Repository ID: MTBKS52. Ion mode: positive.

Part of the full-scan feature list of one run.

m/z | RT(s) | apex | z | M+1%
757.202 | 319 | 6.7e1 | 1 | 46
495.455 | 319 | 3.4e1 | - | -
522.247 | 319 | 3.2e1 | - | -
508.114 | 320 | 1.7e1 | - | -
526.122 | 320 | 1.6e1 | - | -
977.223 | 320 | 1.3e1 | - | -
978.203 | 320 | 1.2e1 | - | -
846.213 | 321 | 5.8e1 | - | -
416.265 | 321 | 1.5e1 | - | -
139.986 | 321 | 1.2e1 | - | -
815.208 | 322 | 3.5e1 | - | -
816.198 | 322 | 1.7e1 | - | -
117.937 | 322 | 1.5e1 | - | -
141.961 | 323 | 3.9e1 | - | -
156.972 | 323 | 1.3e1 | - | -
111.981 | 324 | 1.7e1 | - | -
115.966 | 324 | 1.7e1 | - | -
520.237 | 326 | 3.2e1 | - | -
128.953 | 327 | 5.7e1 | - | -
145.936 | 328 | 1.7e1 | - | -
491.115 | 328 | 3.7e1 | - | -
115.962 | 328 | 1.6e1 | - | -
169.981 | 328 | 1.4e1 | - | -
158.006 | 329 | 1.8e1 | - | -
110.019 | 330 | 1.6e1 | - | -
111.985 | 331 | 1.7e1 | - | -
154.998 | 331 | 1.2e1 | - | -
745.199 | 332 | 3.7e1 | - | -
115.966 | 332 | 1.8e1 | - | -
711.192 | 332 | 3.4e1 | - | -
754.258 | 333 | 2.9e1 | 1 | 66
130.968 | 333 | 7.7e1 | - | -
141.961 | 333 | 4.9e1 | - | -
802.227 | 334 | 3.5e1 | - | -
803.245 | 334 | 1.7e1 | 1 | 35
836.281 | 334 | 1.7e1 | 1 | 36
835.265 | 335 | 2.8e1 | - | -
112.016 | 335 | 2.6e1 | - | -
100.509 | 335 | 1.8e1 | - | -
433.249 | 335 | 1.6e1 | - | -
158.003 | 335 | 1.5e1 | - | -
128.950 | 336 | 5.5e1 | - | -
158.007 | 337 | 1.5e1 | - | -
171.997 | 338 | 1.3e1 | - | -
159.968 | 338 | 1.6e1 | - | -
719.224 | 339 | 8.0e1 | - | -
660.192 | 339 | 6.7e1 | - | -
111.985 | 339 | 2.6e1 | - | -
719.208 | 340 | 5.8e1 | - | -
186.958 | 340 | 4.9e1 | - | -
599.312 | 340 | 1.7e1 | - | -
802.219 | 341 | 4.8e1 | - | -
741.206 | 342 | 5.5e1 | - | -
112.955 | 342 | 1.7e1 | - | -
493.129 | 343 | 3.0e1 | - | -
169.977 | 343 | 1.5e1 | - | -
236.169 | 343 | 1.4e1 | - | -
711.193 | 344 | 3.1e1 | - | -
139.987 | 344 | 1.9e1 | - | -
692.208 | 344 | 1.6e1 | - | -
159.961 | 344 | 1.6e1 | - | -
130.966 | 345 | 6.8e1 | - | -
115.964 | 346 | 1.9e1 | - | -
158.004 | 348 | 1.2e1 | - | -
111.984 | 349 | 1.7e1 | - | -
110.021 | 349 | 1.6e1 | - | -
579.133 | 349 | 4.1e1 | - | -
128.954 | 350 | 5.9e1 | - | -
139.989 | 350 | 2.0e1 | - | -
112.957 | 350 | 1.9e1 | - | -
115.967 | 350 | 1.8e1 | - | -
112.016 | 352 | 3.2e1 | - | -
227.026 | 352 | 2.5e1 | - | -
141.960 | 352 | 5.9e1 | - | -
113.965 | 353 | 7.2e1 | - | -
149.957 | 354 | 1.3e1 | - | -
139.038 | 355 | 3.1e1 | - | -
169.980 | 355 | 2.0e1 | - | -
171.149 | 355 | 1.2e1 | - | -
141.959 | 356 | 4.6e1 | - | -
145.932 | 356 | 1.9e1 | - | -
121.029 | 356 | 1.3e1 | - | -
110.018 | 357 | 2.3e1 | - | -
527.162 | 357 | 1.6e1 | - | -
689.211 | 357 | 1.5e1 | - | -
114.971 | 358 | 1.3e1 | - | -
687.194 | 358 | 2.2e1 | - | -
741.211 | 359 | 2.2e1 | - | -
111.987 | 360 | 2.6e1 | - | -
143.958 | 361 | 1.4e1 | - | -
115.966 | 361 | 2.1e1 | - | -
741.194 | 361 | 1.3e1 | - | -
171.996 | 362 | 1.9e1 | - | -
700.188 | 363 | 2.0e1 | - | -
141.961 | 364 | 5.2e1 | - | -
775.216 | 364 | 2.8e1 | - | -
159.964 | 364 | 1.6e1 | - | -
115.968 | 366 | 1.9e1 | - | -
171.992 | 367 | 1.6e1 | - | -
149.952 | 367 | 1.3e1 | - | -
117.942 | 370 | 1.2e1 | - | -
143.964 | 370 | 1.3e1 | - | -
139.987 | 371 | 1.3e1 | - | -
159.960 | 372 | 1.9e1 | - | -
823.340 | 373 | 3.4e1 | - | -
824.327 | 373 | 2.1e1 | - | -
157.999 | 373 | 1.8e1 | - | -
342.307 | 374 | 3.0e1 | - | -
154.990 | 375 | 1.7e1 | - | -
156.968 | 375 | 1.4e1 | - | -
171.988 | 375 | 1.3e1 | - | -
130.968 | 376 | 7.9e1 | - | -
100.508 | 376 | 1.2e1 | - | -
287.055 | 377 | 8.0e1 | - | -
689.211 | 377 | 2.5e1 | - | -
115.964 | 377 | 2.2e1 | - | -
288.062 | 378 | 1.6e1 | - | -
141.964 | 378 | 4.7e1 | - | -
430.126 | 379 | 6.0e1 | - | -
111.983 | 379 | 2.7e1 | - | -
179.144 | 380 | 4.7e1 | - | -
197.153 | 380 | 1.8e1 | - | -
481.316 | 380 | 4.2e1 | - | -
159.964 | 381 | 1.4e1 | - | -
186.960 | 381 | 5.2e1 | - | -
100.510 | 382 | 1.7e1 | - | -
158.004 | 383 | 1.9e1 | - | -
442.261 | 383 | 4.2e1 | - | -
115.968 | 384 | 1.9e1 | - | -
154.990 | 384 | 1.6e1 | - | -
547.294 | 385 | 3.2e1 | - | -
143.960 | 385 | 1.5e1 | - | -
115.963 | 386 | 2.0e1 | - | -
111.983 | 387 | 2.5e1 | - | -
100.506 | 387 | 1.4e1 | - | -
195.138 | 387 | 2.3e1 | - | -
113.964 | 388 | 6.2e1 | - | -
186.958 | 388 | 5.8e1 | - | -
169.980 | 388 | 1.7e1 | - | -
145.931 | 389 | 1.4e1 | - | -
128.952 | 391 | 8.0e1 | - | -
258.890 | 391 | 1.4e1 | - | -
130.968 | 392 | 7.2e1 | - | -
114.976 | 392 | 2.0e1 | - | -
141.959 | 393 | 5.0e1 | - | -
128.955 | 393 | 6.4e1 | - | -
149.953 | 394 | 1.3e1 | - | -
169.974 | 394 | 1.4e1 | - | -
154.987 | 397 | 2.6e1 | - | -
800.278 | 397 | 1.8e1 | - | -
182.977 | 397 | 1.7e1 | - | -
143.957 | 397 | 1.3e1 | - | -
130.965 | 398 | 6.1e1 | - | -
145.932 | 401 | 2.2e1 | - | -
226.093 | 401 | 1.2e1 | - | -
186.961 | 401 | 5.6e1 | - | -
111.520 | 401 | 1.2e1 | - | -
141.961 | 402 | 5.5e1 | - | -
111.984 | 404 | 2.7e1 | - | -
303.881 | 404 | 1.3e1 | - | -
139.994 | 404 | 1.7e1 | - | -
186.958 | 405 | 4.8e1 | - | -
158.002 | 405 | 1.9e1 | - | -
100.510 | 405 | 1.8e1 | - | -
171.992 | 405 | 1.6e1 | - | -
130.967 | 408 | 7.1e1 | - | -
143.952 | 409 | 1.2e1 | - | -
159.966 | 409 | 1.6e1 | - | -
114.973 | 409 | 1.5e1 | - | -
154.991 | 410 | 2.0e1 | - | -
186.962 | 410 | 5.5e1 | - | -
169.980 | 411 | 2.3e1 | - | -
115.967 | 411 | 2.2e1 | - | -
111.984 | 412 | 2.9e1 | - | -
112.957 | 414 | 1.8e1 | - | -
186.959 | 415 | 5.2e1 | - | -
241.891 | 415 | 1.9e1 | - | -
143.963 | 415 | 1.7e1 | - | -
415.163 | 417 | 2.9e1 | - | -
139.984 | 418 | 1.5e1 | - | -
100.510 | 418 | 2.0e1 | - | -
241.886 | 418 | 1.2e1 | - | -
154.986 | 420 | 1.8e1 | - | -
112.960 | 420 | 2.2e1 | - | -
169.980 | 420 | 1.8e1 | - | -
114.969 | 421 | 1.9e1 | - | -
497.151 | 422 | 4.9e1 | - | -
156.964 | 423 | 1.4e1 | - | -
112.016 | 424 | 3.6e1 | - | -
139.990 | 424 | 1.4e1 | - | -
130.968 | 425 | 7.3e1 | - | -
186.957 | 425 | 5.3e1 | - | -
430.004 | 425 | 1.3e1 | - | -
100.508 | 426 | 1.7e1 | - | -
528.146 | 426 | 4.5e1 | - | -
111.985 | 426 | 2.3e1 | - | -
157.997 | 426 | 1.2e1 | - | -
241.882 | 427 | 1.4e1 | - | -
549.133 | 427 | 1.5e1 | - | -
154.996 | 428 | 2.2e1 | - | -
